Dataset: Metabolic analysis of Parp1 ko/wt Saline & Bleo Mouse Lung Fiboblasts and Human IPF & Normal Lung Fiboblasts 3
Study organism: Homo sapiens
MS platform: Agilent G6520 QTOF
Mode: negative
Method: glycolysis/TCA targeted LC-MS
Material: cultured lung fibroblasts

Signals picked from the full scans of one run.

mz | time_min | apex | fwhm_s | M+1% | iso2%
225.076 | 30.21 | 6.0e2 | 9 | - | -
727.537 | 30.21 | 5.2e2 | 16 | - | -
725.508 | 30.22 | 7.9e2 | 47 | - | -
340.994 | 30.22 | 5.6e2 | 17 | - | -
909.990 | 30.22 | 5.1e2 | 21 | - | -
867.002 | 30.22 | 5.0e2 | 6 | 75 | -
195.028 | 30.24 | 8.6e2 | 12 | - | -
286.909 | 30.26 | 1.1e3 | 6 | - | -
199.165 | 30.26 | 8.8e2 | 10 | - | -
135.893 | 30.26 | 5.3e2 | 33 | - | -
423.093 | 30.27 | 6.1e2 | 12 | - | -
174.988 | 30.29 | 8.7e2 | 54 | - | -
709.941 | 30.29 | 5.8e2 | 94 | - | -
173.957 | 30.31 | 7.3e2 | 68 | - | -
1080.012 | 30.31 | 5.8e2 | 35 | - | -
711.970 | 30.31 | 5.2e2 | 17 | - | -
768.523 | 30.31 | 5.2e2 | 14 | - | -
723.487 | 30.32 | 8.0e2 | 73 | - | -
211.062 | 30.32 | 5.2e2 | 15 | - | -
250.039 | 30.34 | 5.3e2 | 10 | - | -
608.602 | 30.34 | 4.9e2 | 17 | - | -
417.072 | 30.36 | 8.8e2 | 26 | - | -
199.168 | 30.36 | 8.2e2 | 17 | - | -
312.170 | 30.36 | 7.8e2 | 34 | - | -
858.976 | 30.36 | 6.4e2 | 44 | - | -
345.008 | 30.36 | 5.4e2 | 52 | - | -
305.247 | 30.37 | 8.5e2 | 22 | - | -
174.955 | 30.37 | 7.9e2 | 92 | - | -
1177.234 | 30.37 | 6.7e2 | 51 | - | -
1005.013 | 30.37 | 5.2e2 | 23 | - | -
272.880 | 30.37 | 5.0e2 | 9 | - | -
225.080 | 30.39 | 6.4e2 | 11 | - | -
262.058 | 30.39 | 6.1e2 | 11 | - | -
757.981 | 30.39 | 5.8e2 | 64 | - | -
183.006 | 30.41 | 9.0e2 | 26 | - | -
150.934 | 30.41 | 8.6e2 | 26 | - | -
325.018 | 30.41 | 8.1e2 | 17 | - | -
715.973 | 30.42 | 1.1e3 | 37 | - | -
347.012 | 30.42 | 1.0e3 | 11 | - | -
1046.004 | 30.42 | 9.8e2 | 31 | - | -
1034.988 | 30.42 | 9.6e2 | 89 | - | -
303.231 | 30.42 | 9.4e2 | 15 | - | -
603.957 | 30.42 | 9.3e2 | 32 | - | -
960.996 | 30.42 | 8.6e2 | 12 | - | -
828.986 | 30.42 | 7.5e2 | 56 | - | -
299.200 | 30.42 | 7.4e2 | 14 | - | -
1006.985 | 30.42 | 7.0e2 | 23 | - | -
593.974 | 30.42 | 6.7e2 | 25 | - | -
1036.065 | 30.42 | 6.1e2 | 12 | - | -
387.014 | 30.42 | 5.5e2 | 5 | - | -
92.927 | 30.42 | 5.4e2 | 86 | - | -
242.216 | 30.42 | 5.3e2 | 27 | - | -
417.068 | 30.42 | 5.3e2 | 9 | - | -
909.056 | 30.42 | 5.1e2 | 15 | - | -
713.497 | 30.44 | 5.0e2 | 9 | - | -
195.905 | 30.46 | 5.7e2 | 11 | - | -
171.101 | 30.47 | 8.5e2 | 11 | - | -
982.281 | 30.47 | 7.3e2 | 6 | - | -
423.085 | 30.47 | 5.5e2 | 15 | - | -
269.247 | 30.49 | 6.9e2 | 10 | - | -
968.999 | 30.51 | 8.0e2 | 20 | - | -
435.081 | 30.52 | 8.5e2 | 75 | - | -
129.091 | 30.54 | 9.9e2 | 25 | - | -
262.061 | 30.54 | 5.1e2 | 25 | - | -
693.971 | 30.56 | 1.1e3 | 39 | - | -
250.038 | 30.56 | 8.8e2 | 19 | - | -
1036.055 | 30.56 | 5.9e2 | 13 | - | -
117.006 | 30.56 | 5.5e2 | 8 | - | -
250.978 | 30.56 | 5.2e2 | 17 | - | -
195.035 | 30.57 | 5.9e2 | 11 | - | -
249.973 | 30.57 | 5.4e2 | 26 | - | -
286.102 | 30.59 | 6.5e2 | 55 | - | -
724.983 | 30.61 | 6.9e2 | 31 | - | -
130.087 | 30.61 | 6.5e2 | 13 | - | -
999.022 | 30.62 | 7.0e2 | 19 | - | -
710.470 | 30.62 | 6.7e2 | 10 | 67 | -
187.097 | 30.62 | 5.8e2 | 29 | - | -
223.022 | 30.66 | 5.6e2 | 9 | - | -
152.935 | 30.66 | 5.3e2 | 16 | - | -
174.986 | 30.67 | 7.6e2 | 5 | - | -
271.085 | 30.67 | 7.4e2 | 27 | - | -
225.076 | 30.67 | 5.4e2 | 12 | - | -
330.918 | 30.69 | 1.0e3 | 17 | - | -
305.017 | 30.69 | 8.3e2 | 6 | - | -
982.308 | 30.71 | 7.3e2 | 9 | - | -
181.003 | 30.71 | 5.8e2 | 9 | - | -
279.234 | 30.71 | 5.5e2 | 13 | - | -
325.185 | 30.72 | 7.2e2 | 32 | - | -
261.131 | 30.74 | 5.2e2 | 9 | - | -
897.012 | 30.76 | 8.7e2 | 10 | - | -
481.960 | 30.76 | 5.7e2 | 9 | - | -
286.913 | 30.77 | 1.1e3 | 12 | - | -
305.022 | 30.79 | 9.4e2 | 11 | - | -
299.000 | 30.79 | 9.3e2 | 31 | - | -
345.086 | 30.79 | 8.6e2 | 45 | - | -
209.067 | 30.79 | 7.5e2 | 37 | - | -
325.017 | 30.81 | 8.6e2 | 49 | - | -
884.001 | 30.81 | 7.5e2 | 7 | - | -
274.051 | 30.82 | 1.1e3 | 84 | - | -
999.018 | 30.82 | 7.1e2 | 16 | - | -
130.085 | 30.82 | 6.7e2 | 10 | - | -
288.909 | 30.82 | 6.2e2 | 38 | - | -
199.170 | 30.84 | 7.9e2 | 28 | - | -
250.042 | 30.84 | 6.9e2 | 17 | - | -
723.978 | 30.84 | 6.6e2 | 45 | - | -
709.939 | 30.84 | 4.9e2 | 39 | - | -
347.010 | 30.87 | 9.0e2 | 23 | - | -
113.019 | 30.87 | 6.7e2 | 9 | - | -
387.020 | 30.87 | 6.3e2 | 13 | - | -
960.993 | 30.87 | 6.2e2 | 13 | - | -
195.908 | 30.87 | 6.0e2 | 16 | - | -
882.022 | 30.87 | 5.5e2 | 30 | - | -
1036.069 | 30.87 | 5.2e2 | 8 | - | -
151.052 | 30.89 | 9.9e2 | 49 | - | -
994.029 | 30.89 | 7.1e2 | 34 | - | -
209.930 | 30.91 | 6.3e2 | 7 | - | -
209.069 | 30.91 | 6.0e2 | 12 | - | -
1005.011 | 30.92 | 5.6e2 | 22 | - | -
828.994 | 30.92 | 5.0e2 | 14 | - | -
1080.006 | 30.96 | 7.5e2 | 28 | - | -
142.021 | 30.96 | 5.9e2 | 10 | - | -
121.032 | 30.97 | 1.1e3 | 32 | - | -
271.083 | 30.97 | 7.3e2 | 9 | - | -
262.057 | 30.99 | 5.1e2 | 12 | - | -
174.988 | 31.01 | 9.8e2 | 47 | - | -
312.906 | 31.01 | 8.8e2 | 50 | - | -
380.990 | 31.04 | 5.1e2 | 18 | - | -
1043.039 | 31.04 | 4.9e2 | 26 | - | -
225.078 | 31.06 | 6.9e2 | 23 | - | -
712.483 | 31.06 | 6.3e2 | 25 | - | -
725.994 | 31.06 | 6.1e2 | 56 | - | -
1046.007 | 31.09 | 1.1e3 | 39 | - | -
935.963 | 31.09 | 1.1e3 | 9 | - | -
176.988 | 31.09 | 1.0e3 | 94 | - | -
357.928 | 31.09 | 1.0e3 | 30 | - | -
999.009 | 31.09 | 1.0e3 | 15 | - | -
1177.240 | 31.09 | 9.3e2 | 10 | - | -
989.018 | 31.09 | 8.5e2 | 9 | - | -
469.945 | 31.09 | 7.9e2 | 5 | - | -
305.248 | 31.09 | 7.9e2 | 47 | - | -
962.996 | 31.09 | 7.5e2 | 59 | - | -
882.990 | 31.09 | 7.1e2 | 10 | - | -
152.935 | 31.09 | 7.1e2 | 17 | - | -
316.061 | 31.09 | 6.9e2 | 24 | - | -
1092.139 | 31.09 | 6.5e2 | 23 | - | -
201.035 | 31.09 | 6.1e2 | 13 | - | -
910.000 | 31.09 | 5.7e2 | 31 | - | -
113.021 | 31.09 | 5.6e2 | 24 | - | -
330.921 | 31.12 | 7.4e2 | 7 | - | -
135.894 | 31.12 | 5.2e2 | 62 | - | -
417.073 | 31.14 | 7.2e2 | 41 | - | -
211.064 | 31.14 | 6.3e2 | 11 | - | -
325.184 | 31.14 | 6.2e2 | 24 | - | -
1006.974 | 31.14 | 5.4e2 | 54 | - | -
299.006 | 31.16 | 1.0e3 | 7 | - | -
724.486 | 31.16 | 1.0e3 | 82 | - | -
223.020 | 31.16 | 8.5e2 | 28 | - | -
195.030 | 31.16 | 6.1e2 | 10 | - | -
312.173 | 31.16 | 5.0e2 | 5 | - | -
603.957 | 31.17 | 8.5e2 | 36 | - | -
768.530 | 31.17 | 5.5e2 | 94 | - | -
262.064 | 31.19 | 8.1e2 | 23 | - | -
305.018 | 31.21 | 1.1e3 | 26 | - | -
1062.011 | 31.21 | 8.8e2 | 9 | - | -
724.987 | 31.21 | 7.3e2 | 50 | - | -
177.038 | 31.21 | 6.9e2 | 8 | - | -
92.928 | 31.21 | 5.6e2 | 14 | - | -
192.958 | 31.21 | 5.4e2 | 8 | - | -
265.150 | 31.22 | 5.5e2 | 8 | - | -
94.924 | 31.22 | 5.0e2 | 22 | - | -
138.016 | 31.24 | 5.4e2 | 14 | - | -
608.096 | 31.26 | 5.6e2 | 28 | - | -
723.975 | 31.26 | 5.0e2 | 14 | - | -
347.007 | 31.27 | 6.2e2 | 17 | - | -
828.997 | 31.27 | 5.2e2 | 7 | - | -
150.933 | 31.29 | 7.6e2 | 39 | - | -
960.996 | 31.29 | 6.8e2 | 12 | - | -
195.034 | 31.29 | 6.6e2 | 16 | - | -
209.072 | 31.29 | 6.4e2 | 8 | - | -
173.958 | 31.29 | 5.3e2 | 14 | - | -
884.005 | 31.31 | 8.2e2 | 97 | - | -
223.021 | 31.31 | 7.4e2 | 5 | - | -
1036.067 | 31.31 | 6.4e2 | 11 | - | -
339.029 | 31.32 | 6.5e2 | 21 | - | -
332.915 | 31.32 | 5.4e2 | 47 | - | -
177.041 | 31.34 | 8.2e2 | 40 | - | -
271.084 | 31.36 | 6.9e2 | 8 | - | -
725.512 | 31.37 | 8.1e2 | 63 | - | -
709.944 | 31.37 | 6.2e2 | 30 | - | -
1005.005 | 31.37 | 5.2e2 | 34 | - | -
330.919 | 31.39 | 8.8e2 | 16 | - | -
250.037 | 31.39 | 6.5e2 | 28 | - | -
316.064 | 31.39 | 5.6e2 | 14 | - | -
116.928 | 31.41 | 7.6e2 | 12 | - | -
380.984 | 31.41 | 5.2e2 | 13 | - | -
952.023 | 31.41 | 4.9e2 | 18 | - | -
1007.999 | 31.44 | 1.1e3 | 9 | - | -
223.018 | 31.44 | 7.5e2 | 13 | - | -
709.936 | 31.44 | 7.5e2 | 11 | - | -
271.087 | 31.46 | 8.1e2 | 41 | - | -
269.243 | 31.46 | 7.7e2 | 16 | - | -
209.068 | 31.46 | 7.4e2 | 12 | - | -
112.985 | 31.46 | 6.0e2 | 13 | - | -
423.092 | 31.46 | 5.5e2 | 9 | - | -
423.090 | 31.47 | 5.6e2 | 54 | - | -
325.185 | 31.49 | 5.8e2 | 20 | - | -
985.004 | 31.49 | 5.8e2 | 14 | - | -
173.955 | 31.49 | 5.8e2 | 15 | - | -
968.987 | 31.51 | 7.6e2 | 9 | - | -
195.028 | 31.51 | 7.1e2 | 11 | - | -
785.972 | 31.51 | 5.4e2 | 9 | - | -
332.914 | 31.51 | 5.1e2 | 26 | - | -
171.101 | 31.52 | 9.7e2 | 31 | - | -
417.071 | 31.52 | 9.0e2 | 19 | - | -
136.936 | 31.56 | 7.5e2 | 22 | - | -
299.004 | 31.56 | 6.8e2 | 8 | - | -
828.988 | 31.57 | 7.7e2 | 24 | - | -
173.957 | 31.57 | 5.8e2 | 63 | - | -
724.979 | 31.59 | 5.8e2 | 8 | - | -
199.167 | 31.61 | 5.4e2 | 7 | - | -
195.032 | 31.61 | 5.3e2 | 5 | - | -
223.022 | 31.62 | 7.4e2 | 20 | - | -
365.026 | 31.62 | 5.1e2 | 17 | - | -
181.004 | 31.62 | 5.0e2 | 8 | - | -
757.978 | 31.64 | 7.1e2 | 166 | - | -
265.149 | 31.64 | 5.9e2 | 14 | - | -
192.957 | 31.64 | 5.8e2 | 8 | - | -
325.017 | 31.66 | 7.9e2 | 17 | - | -
723.490 | 31.66 | 6.8e2 | 32 | - | -
269.247 | 31.66 | 6.7e2 | 17 | - | -
1006.976 | 31.66 | 5.8e2 | 15 | - | -
305.016 | 31.67 | 9.6e2 | 23 | - | -
298.999 | 31.67 | 8.4e2 | 30 | - | -
347.011 | 31.67 | 7.2e2 | 43 | - | -
113.021 | 31.67 | 6.8e2 | 7 | - | -
211.061 | 31.67 | 6.2e2 | 12 | - | -
305.248 | 31.67 | 6.0e2 | 8 | - | -
345.014 | 31.67 | 6.0e2 | 14 | - | -
303.235 | 31.69 | 7.0e2 | 13 | - | -
250.036 | 31.69 | 6.9e2 | 15 | - | -
935.965 | 31.69 | 5.8e2 | 13 | - | -
121.033 | 31.71 | 1.2e3 | 67 | - | -
435.084 | 31.71 | 8.6e2 | 41 | 41 | -
1046.015 | 31.71 | 7.1e2 | 6 | - | -
271.158 | 31.71 | 6.9e2 | 15 | - | -
195.904 | 31.71 | 6.3e2 | 24 | - | -
599.096 | 31.71 | 5.1e2 | 15 | 57 | -
286.101 | 31.71 | 5.0e2 | 9 | - | -
608.096 | 31.71 | 4.9e2 | 13 | - | -
183.007 | 31.72 | 5.7e2 | 17 | - | -
339.028 | 31.74 | 6.2e2 | 7 | - | -
709.951 | 31.74 | 5.1e2 | 7 | - | -
171.102 | 31.77 | 8.3e2 | 5 | - | -
209.935 | 31.77 | 6.7e2 | 26 | - | -
330.922 | 31.77 | 6.5e2 | 7 | - | -
249.160 | 31.77 | 5.0e2 | 9 | - | -
1031.021 | 31.79 | 9.3e2 | 7 | - | -
288.905 | 31.79 | 7.4e2 | 10 | - | -
151.051 | 31.81 | 1.2e3 | 9 | - | -
299.006 | 31.82 | 9.6e2 | 7 | - | -
994.029 | 31.82 | 7.1e2 | 56 | - | -
883.996 | 31.84 | 7.0e2 | 6 | - | -
135.893 | 31.84 | 6.6e2 | 22 | - | -
192.959 | 31.84 | 5.1e2 | 12 | - | -
274.051 | 31.86 | 1.1e3 | 69 | - | -
345.086 | 31.86 | 7.6e2 | 36 | - | -
152.933 | 31.86 | 6.9e2 | 28 | - | -
195.030 | 31.86 | 6.2e2 | 13 | - | -
174.992 | 31.87 | 6.1e2 | 11 | - | -
725.990 | 31.87 | 5.8e2 | 33 | - | -
709.939 | 31.87 | 5.6e2 | 7 | - | -
112.985 | 31.87 | 5.3e2 | 18 | - | -
293.177 | 31.89 | 8.7e2 | 63 | - | -
968.997 | 31.89 | 8.2e2 | 67 | - | -
150.935 | 31.89 | 6.7e2 | 20 | - | -
249.972 | 31.89 | 6.0e2 | 14 | - | -
174.988 | 31.91 | 8.9e2 | 8 | - | -
262.060 | 31.91 | 7.7e2 | 6 | - | -
357.928 | 31.91 | 7.2e2 | 10 | - | -
138.018 | 31.92 | 6.2e2 | 33 | - | -
339.030 | 31.92 | 6.0e2 | 11 | - | -
257.924 | 31.92 | 5.9e2 | 10 | - | -
113.020 | 31.92 | 5.0e2 | 10 | - | -
298.998 | 31.94 | 6.4e2 | 7 | - | -
271.156 | 31.94 | 6.2e2 | 35 | - | -
725.500 | 31.97 | 7.1e2 | 8 | - | -
195.030 | 31.97 | 5.7e2 | 10 | - | -
603.955 | 31.97 | 5.2e2 | 13 | - | -
171.102 | 31.99 | 9.9e2 | 21 | - | -
174.992 | 31.99 | 7.4e2 | 10 | - | -
828.988 | 31.99 | 6.4e2 | 11 | - | -
1036.075 | 31.99 | 5.0e2 | 11 | - | -
174.955 | 32.01 | 6.5e2 | 12 | - | -
288.912 | 32.01 | 5.3e2 | 20 | - | -
279.229 | 32.02 | 7.2e2 | 63 | - | -
449.095 | 32.02 | 5.6e2 | 40 | - | -
187.098 | 32.04 | 5.0e2 | 20 | - | -
417.072 | 32.06 | 8.0e2 | 32 | - | -
481.965 | 32.06 | 6.4e2 | 24 | - | -
796.025 | 32.07 | 1.0e3 | 29 | - | -
603.959 | 32.07 | 9.8e2 | 28 | - | -
715.969 | 32.09 | 9.1e2 | 23 | - | -
150.933 | 32.09 | 8.4e2 | 15 | - | -
242.175 | 32.09 | 8.1e2 | 23 | - | -
265.146 | 32.09 | 6.0e2 | 51 | - | -
593.974 | 32.09 | 5.5e2 | 14 | - | -
935.970 | 32.09 | 5.4e2 | 7 | - | -
469.946 | 32.09 | 5.1e2 | 14 | - | -
785.977 | 32.11 | 9.7e2 | 4 | - | -
183.004 | 32.11 | 9.7e2 | 7 | - | -
316.064 | 32.11 | 6.8e2 | 23 | - | -
345.085 | 32.11 | 6.6e2 | 12 | - | -
709.940 | 32.11 | 5.7e2 | 29 | - | -
176.895 | 32.11 | 5.0e2 | 12 | - | -
121.031 | 32.12 | 1.1e3 | 11 | - | -
274.049 | 32.12 | 1.1e3 | 5 | - | -
345.012 | 32.12 | 5.5e2 | 10 | - | -
347.088 | 32.12 | 5.1e2 | 13 | - | -
223.020 | 32.14 | 9.8e2 | 36 | - | -
116.927 | 32.14 | 7.7e2 | 14 | - | -
858.974 | 32.14 | 5.8e2 | 31 | - | -
723.487 | 32.14 | 5.3e2 | 15 | - | -
724.980 | 32.14 | 5.1e2 | 15 | - | -
142.020 | 32.14 | 5.1e2 | 14 | - | -
249.974 | 32.16 | 5.8e2 | 21 | - | -
269.248 | 32.16 | 5.3e2 | 6 | - | -
347.005 | 32.19 | 6.2e2 | 9 | - | -
1036.059 | 32.19 | 5.4e2 | 25 | - | -
417.076 | 32.21 | 7.0e2 | 7 | - | -
299.004 | 32.21 | 6.6e2 | 5 | - | -
113.020 | 32.21 | 5.5e2 | 13 | - | -
312.906 | 32.22 | 8.9e2 | 30 | - | -
711.478 | 32.24 | 5.0e2 | 19 | - | -
1005.007 | 32.26 | 5.2e2 | 23 | - | -
724.487 | 32.29 | 7.4e2 | 48 | - | -
171.099 | 32.29 | 6.7e2 | 14 | - | -
828.995 | 32.31 | 8.9e2 | 8 | - | -
199.167 | 32.31 | 6.4e2 | 21 | - | -
271.084 | 32.32 | 7.6e2 | 24 | - | -
209.070 | 32.32 | 6.3e2 | 13 | - | -
183.002 | 32.32 | 5.5e2 | 13 | - | -
423.091 | 32.32 | 5.2e2 | 33 | - | -
330.918 | 32.34 | 1.0e3 | 64 | - | -
174.990 | 32.34 | 7.4e2 | 8 | - | -
316.060 | 32.34 | 6.2e2 | 12 | - | -
262.061 | 32.34 | 5.0e2 | 7 | - | -
725.993 | 32.36 | 5.5e2 | 13 | - | -
177.041 | 32.37 | 6.9e2 | 11 | - | -
1006.974 | 32.37 | 6.1e2 | 63 | - | -
723.496 | 32.37 | 5.9e2 | 8 | - | -
129.092 | 32.39 | 8.8e2 | 7 | - | -
113.020 | 32.39 | 5.6e2 | 24 | - | -
279.234 | 32.39 | 5.4e2 | 16 | - | -
112.989 | 32.39 | 5.4e2 | 16 | - | -
387.019 | 32.41 | 7.1e2 | 33 | - | -
725.504 | 32.41 | 6.8e2 | 23 | - | -
250.037 | 32.41 | 6.2e2 | 56 | - | -
608.098 | 32.41 | 5.2e2 | 38 | - | -
249.977 | 32.41 | 5.1e2 | 24 | - | -
723.978 | 32.44 | 5.5e2 | 23 | - | -
253.214 | 32.46 | 9.7e2 | 6 | - | -
183.004 | 32.46 | 7.8e2 | 9 | - | -
347.008 | 32.46 | 7.5e2 | 22 | - | -
357.934 | 32.46 | 6.5e2 | 10 | - | -
192.957 | 32.46 | 5.4e2 | 10 | - | -
1043.040 | 32.46 | 5.2e2 | 9 | - | -
211.068 | 32.46 | 5.0e2 | 10 | - | -
225.078 | 32.47 | 6.6e2 | 17 | - | -
316.063 | 32.47 | 5.9e2 | 7 | - | -
151.056 | 32.49 | 7.8e2 | 11 | - | -
339.021 | 32.49 | 5.3e2 | 11 | - | -
269.244 | 32.52 | 8.0e2 | 18 | - | -
969.002 | 32.52 | 6.4e2 | 18 | - | -
112.985 | 32.52 | 5.1e2 | 21 | - | -
274.052 | 32.54 | 1.1e3 | 33 | - | -
325.015 | 32.54 | 8.8e2 | 18 | - | -
271.085 | 32.54 | 8.6e2 | 10 | - | -
223.020 | 32.54 | 6.9e2 | 21 | - | -
723.485 | 32.56 | 6.5e2 | 17 | - | -
935.959 | 32.56 | 5.3e2 | 18 | - | -
288.909 | 32.57 | 6.0e2 | 17 | - | -
984.983 | 32.57 | 5.1e2 | 16 | - | -
709.948 | 32.59 | 6.2e2 | 11 | - | -
303.233 | 32.61 | 7.7e2 | 42 | - | -
339.029 | 32.61 | 6.3e2 | 21 | - | -
347.085 | 32.61 | 5.3e2 | 13 | - | -
429.009 | 32.61 | 5.2e2 | 16 | - | -
262.061 | 32.62 | 8.0e2 | 9 | - | -
225.081 | 32.62 | 6.5e2 | 12 | - | -
257.238 | 32.62 | 5.5e2 | 20 | - | -
271.156 | 32.64 | 8.2e2 | 13 | - | -
330.914 | 32.66 | 8.2e2 | 4 | - | -
312.906 | 32.66 | 8.0e2 | 31 | - | -
263.054 | 32.67 | 1.2e3 | 7 | - | -
305.018 | 32.67 | 9.9e2 | 26 | - | -
183.003 | 32.67 | 7.3e2 | 7 | - | -
92.928 | 32.67 | 6.3e2 | 25 | - | -
968.993 | 32.71 | 7.7e2 | 17 | - | -
341.007 | 32.71 | 6.0e2 | 5 | - | -
608.112 | 32.71 | 5.3e2 | 4 | - | -
